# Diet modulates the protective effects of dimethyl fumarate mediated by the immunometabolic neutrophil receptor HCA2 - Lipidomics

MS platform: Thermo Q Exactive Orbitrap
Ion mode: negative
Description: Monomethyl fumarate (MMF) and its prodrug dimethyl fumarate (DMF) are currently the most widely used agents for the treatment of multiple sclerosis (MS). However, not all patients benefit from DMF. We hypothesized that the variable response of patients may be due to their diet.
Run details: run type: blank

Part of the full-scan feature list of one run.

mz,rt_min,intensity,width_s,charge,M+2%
273.034,1.29,8.4e4,9,1,4
329.048,1.62,9.9e4,13,1,7
497.168,1.71,2.1e5,10,1,7
395.244,1.71,1.5e5,10,1,3
265.148,1.97,4.8e6,10,1,4
350.125,1.97,3.1e5,10,1,5
333.135,1.97,2.9e5,10,1,8
277.181,1.97,1.6e5,7,1,-
367.150,1.97,9.2e4,10,1,-
395.106,1.97,7.8e4,11,1,-
553.285,2.00,3.4e5,8,1,8
323.106,2.00,1.1e5,10,1,32
297.153,2.02,4.3e5,10,1,5
309.174,2.23,4.5e5,10,1,-
379.156,2.30,1.2e5,14,1,-
311.169,2.32,1.5e6,12,1,5
353.200,2.39,4.2e5,10,1,4
397.226,2.48,2.6e5,11,1,3
441.253,2.53,1.3e5,12,1,-
485.279,2.55,8.7e4,11,1,-
293.179,2.59,2.3e6,9,1,5
361.167,2.59,2.1e5,9,1,5
378.157,2.59,1.6e5,10,-,-
609.347,2.59,9.5e4,8,1,-
469.257,2.61,8.5e4,10,1,-
325.184,2.63,1.7e6,13,1,5
393.172,2.63,1.4e5,12,1,-
526.315,2.70,2.8e5,10,1,6
337.206,2.97,3.1e5,10,1,-
516.332,3.01,1.2e5,12,1,-
407.187,3.01,7.9e4,15,1,-
339.200,3.04,1.3e6,16,1,4
381.231,3.20,2.9e5,11,1,-
1049.301,3.22,1.0e5,15,-,-
631.348,3.25,2.2e5,12,1,22
981.314,3.25,2.0e5,16,1,-
771.334,3.25,1.6e5,12,-,-
877.276,3.25,1.4e5,13,-,-
839.322,3.25,1.1e5,14,-,-
855.294,3.25,1.0e5,12,-,-
791.366,3.25,1.0e5,10,-,-
573.389,3.29,2.7e7,11,1,5
513.368,3.29,1.7e7,11,1,4
641.377,3.29,2.3e6,12,1,7
1101.780,3.29,1.9e6,9,1,19
1169.768,3.29,1.1e6,9,1,26
709.364,3.29,1.1e6,12,1,7
1237.754,3.29,9.5e5,9,1,18
777.352,3.29,7.3e5,12,1,-
1305.741,3.29,6.8e5,9,1,20
913.326,3.29,2.7e5,12,1,-
1441.716,3.29,2.6e5,9,1,-
1698.157,3.29,2.5e5,7,1,-
1159.740,3.29,2.4e5,9,-,-
1767.149,3.29,2.3e5,6,-,-
425.257,3.29,2.1e5,10,-,-
590.379,3.29,1.9e5,9,-,-
1835.132,3.29,1.8e5,7,-,-
699.335,3.29,1.8e5,12,-,-
1295.711,3.29,1.8e5,9,-,-
741.301,3.29,1.8e5,13,1,-
1168.761,3.29,1.7e5,7,-,-
809.289,3.29,1.7e5,12,1,-
767.323,3.29,1.6e5,13,-,-
1363.699,3.29,1.5e5,9,-,-
1236.746,3.29,1.5e5,11,-,-
719.319,3.29,1.2e5,10,-,-
703.347,3.29,1.2e5,9,-,-
708.357,3.29,9.9e4,11,-,-
907.310,3.29,9.7e4,12,-,-
1665.956,3.29,9.6e4,17,-,-
835.310,3.29,9.4e4,13,-,-
945.262,3.29,9.3e4,13,-,-
1254.741,3.29,9.1e4,8,-,-
1304.734,3.29,8.9e4,7,-,-
655.392,3.29,8.9e4,15,-,-
1565.959,3.29,8.5e4,23,-,-
572.383,3.31,1.7e6,11,-,-
288.292,3.31,1.2e6,12,1,-
512.361,3.31,1.0e6,11,-,-
845.339,3.31,3.8e5,13,1,-
1373.728,3.31,3.2e5,11,1,-
563.360,3.31,3.0e5,12,1,30
613.292,3.31,3.0e5,9,1,-
1100.774,3.31,2.7e5,9,-,-
587.405,3.31,2.7e5,11,1,-
1631.172,3.31,2.0e5,8,-,-
1227.725,3.31,1.6e5,9,1,53
1509.702,3.31,1.5e5,11,1,-
1265.978,3.31,1.1e5,16,-,-
640.370,3.31,1.1e5,13,-,-
1367.709,3.31,1.1e5,7,-,-
673.314,3.31,9.5e4,13,-,-
787.307,3.31,9.1e4,12,-,-
723.379,3.31,8.4e4,15,-,-
1365.972,3.34,1.1e5,19,-,-
1013.729,3.37,6.2e5,8,1,17
1081.715,3.37,3.5e5,12,-,-
1149.703,3.37,2.9e5,9,1,25
1217.689,3.37,1.8e5,13,1,54
